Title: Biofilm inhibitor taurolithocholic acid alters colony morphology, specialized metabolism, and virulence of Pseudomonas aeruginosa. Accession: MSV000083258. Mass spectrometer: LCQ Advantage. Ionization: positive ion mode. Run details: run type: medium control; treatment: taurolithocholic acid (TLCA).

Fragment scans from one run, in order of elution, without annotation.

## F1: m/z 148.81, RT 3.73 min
mass/charge = 58.52 86.52 87.46 92.80 104.73 106.73 114.14 116.56 120.79 130.45 131.91 133.52 134.48 138.29 148.80
int = 0.046 0.088 0.033 0.032 0.059 0.065 0.039 1.000 0.179 0.190 0.045 0.019 0.578 0.014 0.100

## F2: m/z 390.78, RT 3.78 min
mass/charge = 112.39 120.89 148.91 162.98 165.78 166.63 180.63 255.98 258.53 259.90 260.61 277.56 278.62
int = 0.031 0.016 1.000 0.011 0.012 0.505 0.013 0.011 0.012 0.105 0.092 0.014 0.829

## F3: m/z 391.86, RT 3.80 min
mass/charge = 112.59 148.19 148.90 149.97 162.99 165.80 166.66 167.74 177.78 259.78 260.44 277.96 278.69 279.47
int = 0.029 0.015 1.000 0.029 0.029 0.028 0.530 0.017 0.017 0.052 0.236 0.076 0.903 0.037

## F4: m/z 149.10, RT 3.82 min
mass/charge = 44.47 102.03 112.43 115.41 116.47 120.57 130.67 131.92 134.41 136.05 137.61 138.51 148.83
int = 0.079 0.088 0.101 0.025 1.000 0.023 0.039 0.027 0.752 0.048 0.107 0.149 0.775

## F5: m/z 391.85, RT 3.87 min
mass/charge = 111.91 112.67 148.89 150.15 165.15 166.70 180.41 258.54 259.40 260.33 277.15 277.90 278.64 279.72 383.34
int = 0.016 0.031 0.992 0.011 0.016 0.534 0.012 0.013 0.033 0.263 0.020 0.018 1.000 0.019 0.010

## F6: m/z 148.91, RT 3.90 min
mass/charge = 72.52 89.85 104.92 106.83 115.18 116.49 120.68 130.80 133.93 134.59 138.37 148.87
int = 0.071 0.077 0.186 0.111 0.039 1.000 0.029 0.099 0.287 0.453 0.241 0.812

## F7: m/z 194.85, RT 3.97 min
mass/charge = 88.68 132.48 134.88 137.98 148.79 161.60 162.67 163.46 166.76 176.63 179.51 180.78 195.18
int = 0.275 0.241 0.036 0.033 0.164 0.186 0.864 0.038 0.119 0.205 1.000 0.329 0.072

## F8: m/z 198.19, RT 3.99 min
mass/charge = 68.76 85.74 109.89 113.88 134.63 150.90 154.95 165.27 170.34 178.30 179.49 183.45 197.87
int = 0.111 0.387 0.188 0.180 0.162 0.229 0.138 0.188 0.141 0.208 0.703 0.402 1.000

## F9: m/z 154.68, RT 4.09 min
mass/charge = 66.62 80.77 94.56 108.89 112.78 122.70 126.83 136.68 140.36 154.80
int = 0.121 0.039 0.088 0.065 0.670 0.067 0.338 1.000 0.459 0.174

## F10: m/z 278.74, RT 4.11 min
mass/charge = 86.12 94.71 110.76 148.84 166.63 204.41 222.86 240.23 242.53 250.67 251.78 264.63 278.63
int = 0.057 0.040 0.044 0.304 0.081 1.000 0.041 0.037 0.045 0.039 0.038 0.020 0.114

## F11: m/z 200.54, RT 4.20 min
mass/charge = 84.76 115.17 121.12 125.37 128.37 140.88 148.64 153.43 154.67 167.33 168.58 181.58 182.85 185.24 186.31 200.89
int = 0.136 0.428 0.051 0.183 0.283 0.094 0.106 0.157 0.775 0.342 0.364 0.325 1.000 0.296 0.312 0.345

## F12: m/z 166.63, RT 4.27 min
mass/charge = 104.62 105.75 106.57 119.69 122.72 124.64 133.74 134.65 138.03 138.81 140.44 148.67 152.64 166.61
int = 0.084 0.048 0.122 0.225 0.197 0.035 0.096 0.302 0.042 0.180 0.063 1.000 0.411 0.096

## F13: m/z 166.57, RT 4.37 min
mass/charge = 104.57 105.34 106.89 120.95 122.75 132.72 134.82 138.64 148.49 151.61 152.57
int = 0.655 0.047 0.190 0.079 0.279 0.042 0.137 0.115 0.794 0.129 1.000

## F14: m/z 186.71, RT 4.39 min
mass/charge = 109.87 122.73 126.64 129.90 140.33 154.64 156.89 168.78 171.55 172.31 182.74 186.73
int = 0.084 0.132 0.073 0.125 0.037 1.000 0.185 0.891 0.182 0.226 0.133 0.412

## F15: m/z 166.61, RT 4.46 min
mass/charge = 104.74 108.68 109.82 119.78 134.52 143.24 148.61 149.73 151.32 152.35 166.79
int = 0.685 0.093 0.106 0.047 0.085 0.047 1.000 0.124 0.104 0.969 0.417

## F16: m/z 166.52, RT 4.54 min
mass/charge = 83.96 104.67 106.50 119.73 120.54 134.80 137.68 139.04 147.72 148.73 152.58 166.79
int = 0.050 0.543 0.165 0.085 0.241 0.033 0.050 0.058 0.346 1.000 0.870 0.046

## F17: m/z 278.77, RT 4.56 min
mass/charge = 148.73 166.56 171.56 202.68 203.83 204.53 233.14 242.52 249.45 259.68 260.49 264.31 279.08
int = 0.516 0.628 0.060 0.050 0.090 1.000 0.031 0.022 0.071 0.045 0.123 0.088 0.086

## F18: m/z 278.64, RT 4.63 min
mass/charge = 148.99 166.19 167.09 180.85 193.57 200.69 204.52 232.84 233.65 242.91 245.01 250.63 259.90 263.06 264.53
int = 0.297 0.129 0.091 0.134 0.059 0.251 1.000 0.139 0.374 0.036 0.111 0.359 0.242 0.111 0.310

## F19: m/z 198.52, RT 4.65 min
mass/charge = 86.30 112.94 113.67 120.90 122.95 139.01 153.02 162.37 162.97 165.71 166.63 179.86 180.80 181.68 184.16
int = 0.102 0.110 0.161 0.246 0.230 0.053 0.300 0.272 0.238 0.291 0.050 1.000 0.448 0.115 0.250

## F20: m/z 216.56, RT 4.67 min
mass/charge = 108.64 127.69 146.60 154.79 159.62 162.42 168.35 198.55 199.23 213.60
int = 0.152 0.173 0.362 0.248 0.403 0.121 0.240 1.000 0.160 0.042

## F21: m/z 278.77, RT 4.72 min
mass/charge = 86.60 112.50 149.01 166.73 182.73 195.67 204.01 204.66 218.69 220.96 222.33 233.26 249.48 250.79 256.01 259.99 260.79 263.54 268.53
int = 0.107 0.107 0.750 0.889 0.113 0.068 1.000 0.571 0.158 0.066 0.082 0.050 0.137 0.047 0.349 0.211 0.048 0.427 0.208

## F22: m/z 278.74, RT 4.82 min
mass/charge = 148.96 166.61 202.45 203.43 204.63 220.76 232.62 234.53 258.51 260.75 261.61 263.43 264.38 279.13
int = 0.116 0.124 0.030 0.125 1.000 0.076 0.031 0.047 0.033 0.080 0.021 0.082 0.060 0.025

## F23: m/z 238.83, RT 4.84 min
mass/charge = 93.59 131.53 161.42 162.78 176.44 178.67 180.71 193.60 194.61 209.40 210.40 219.66 220.67
int = 0.067 0.047 0.040 1.000 0.059 0.083 0.031 0.077 0.073 0.106 0.074 0.230 0.088

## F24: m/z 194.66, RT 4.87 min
mass/charge = 88.68 97.89 121.45 122.98 132.41 134.85 147.51 156.46 160.56 161.64 162.70 166.96 171.71 176.65 179.36 180.49 192.52 194.90
int = 0.223 0.096 0.025 0.094 0.038 0.050 0.039 0.050 0.063 0.816 0.346 0.131 0.027 0.103 1.000 0.258 0.050 0.291

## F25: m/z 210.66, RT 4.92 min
mass/charge = 81.27 106.62 108.79 126.51 140.78 148.85 150.57 163.50 165.21 166.97 168.34 174.66 177.71 178.77 182.68 183.46 192.71 195.28 210.81
int = 0.043 0.046 0.042 0.034 0.098 1.000 0.086 0.049 0.054 0.306 0.258 0.062 0.106 0.076 0.207 0.028 0.320 0.174 0.398

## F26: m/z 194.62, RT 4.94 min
mass/charge = 72.54 88.73 106.62 134.77 158.96 161.77 165.62 166.28 167.14 173.57 175.56 176.47 178.81 179.54 180.45 194.91
int = 0.057 0.089 0.033 0.036 0.018 0.350 0.019 0.036 0.061 0.028 0.086 0.182 0.054 1.000 0.013 0.160

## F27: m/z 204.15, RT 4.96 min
mass/charge = 126.89 129.89 158.62 162.52 168.70 178.15 186.00 186.69 203.78
int = 0.124 0.082 0.054 0.113 0.086 0.064 0.444 1.000 0.209

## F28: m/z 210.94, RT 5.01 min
mass/charge = 122.81 138.69 147.85 148.79 149.57 150.85 157.53 164.74 166.81 168.91 174.69 178.52 182.92 192.70 193.80 196.39 210.84
int = 0.041 0.032 0.031 1.000 0.047 0.061 0.023 0.012 0.315 0.027 0.025 0.113 0.130 0.123 0.157 0.034 0.165

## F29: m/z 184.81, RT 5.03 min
mass/charge = 71.78 85.71 99.78 112.46 124.92 126.57 138.82 139.70 142.21 148.66 152.70 154.47 155.72 156.68 161.35 165.74 166.76 182.96
int = 0.177 0.229 0.093 0.114 0.172 0.142 0.359 0.119 0.137 0.319 0.439 0.698 1.000 0.447 0.100 0.131 0.733 0.130

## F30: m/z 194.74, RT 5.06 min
mass/charge = 132.66 135.46 136.48 148.22 150.99 153.06 158.59 160.33 161.54 162.68 166.85 176.65 178.12 179.58 180.51 192.50 194.93
int = 0.103 0.025 0.040 0.155 0.047 0.077 0.054 0.041 0.378 0.371 0.083 0.202 0.038 1.000 0.154 0.086 0.272

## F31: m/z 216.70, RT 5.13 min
mass/charge = 105.47 110.81 128.80 138.62 158.10 174.97 187.22 188.80 198.05 198.79 199.74 202.61 216.90
int = 0.110 0.151 0.047 0.205 0.153 0.083 0.167 0.051 0.288 1.000 0.078 0.502 0.310

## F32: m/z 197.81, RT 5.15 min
mass/charge = 80.99 84.62 112.86 113.91 122.94 148.71 160.62 162.57 164.73 168.67 178.65 179.66 180.38 181.48 182.75 197.74
int = 0.081 0.112 1.000 0.422 0.099 0.103 0.086 0.128 0.113 0.159 0.407 0.277 0.233 0.155 0.162 0.353

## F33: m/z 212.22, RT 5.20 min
mass/charge = 80.79 122.53 148.79 149.96 162.06 167.56 176.65 179.23 183.63 194.72 198.69
int = 0.209 0.202 0.171 0.200 0.190 0.244 0.266 0.071 0.238 1.000 0.224

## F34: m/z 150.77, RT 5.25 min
mass/charge = 44.86 88.44 89.05 92.94 106.99 108.83 131.86 132.78 135.35 139.51
int = 0.260 0.754 0.523 0.267 0.328 1.000 0.810 0.714 0.726 0.160

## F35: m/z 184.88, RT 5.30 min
mass/charge = 92.70 100.64 120.88 124.52 127.46 128.22 128.86 134.58 137.89 139.39 140.27 148.81 152.53 154.56 155.71 156.60 166.56 170.31 182.85 184.79
int = 0.068 0.123 0.060 0.034 0.114 0.151 0.055 0.065 0.118 0.214 0.034 0.252 0.264 0.353 0.613 0.152 1.000 0.259 0.125 0.075

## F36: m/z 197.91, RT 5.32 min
mass/charge = 85.51 112.75 114.02 126.79 162.29 164.81 165.61 168.94 178.78 179.66 180.78 183.66 187.12 197.96
int = 0.138 0.729 0.211 0.117 0.485 0.259 0.106 0.498 0.451 0.074 0.390 0.131 0.249 1.000

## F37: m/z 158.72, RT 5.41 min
mass/charge = 102.63 123.82 130.90 138.98 139.95 140.62 141.82 158.99
int = 0.411 0.515 0.504 0.217 1.000 0.694 0.311 0.219

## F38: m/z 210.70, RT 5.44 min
mass/charge = 68.69 69.72 84.52 124.73 132.61 148.86 152.98 164.77 166.83 177.30 181.51 182.87 192.87 193.67 196.68 210.52
int = 0.122 0.110 0.125 0.068 0.066 1.000 0.040 0.070 0.260 0.228 0.112 0.060 0.238 0.068 0.194 0.320

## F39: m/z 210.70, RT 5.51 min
mass/charge = 69.08 119.04 148.79 166.90 174.39 175.19 181.37 182.98 191.38 192.68 195.48 196.17 210.97
int = 0.108 0.053 1.000 0.596 0.072 0.063 0.073 0.141 0.053 0.378 0.045 0.162 0.046

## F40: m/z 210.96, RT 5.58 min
mass/charge = 108.57 110.37 126.73 132.72 147.81 148.84 165.04 166.76 174.83 178.51 182.77 184.89 192.80 193.69 196.02 196.63 201.31 210.92
int = 0.022 0.065 0.082 0.032 0.030 1.000 0.027 0.392 0.314 0.074 0.155 0.041 0.474 0.024 0.130 0.041 0.079 0.276
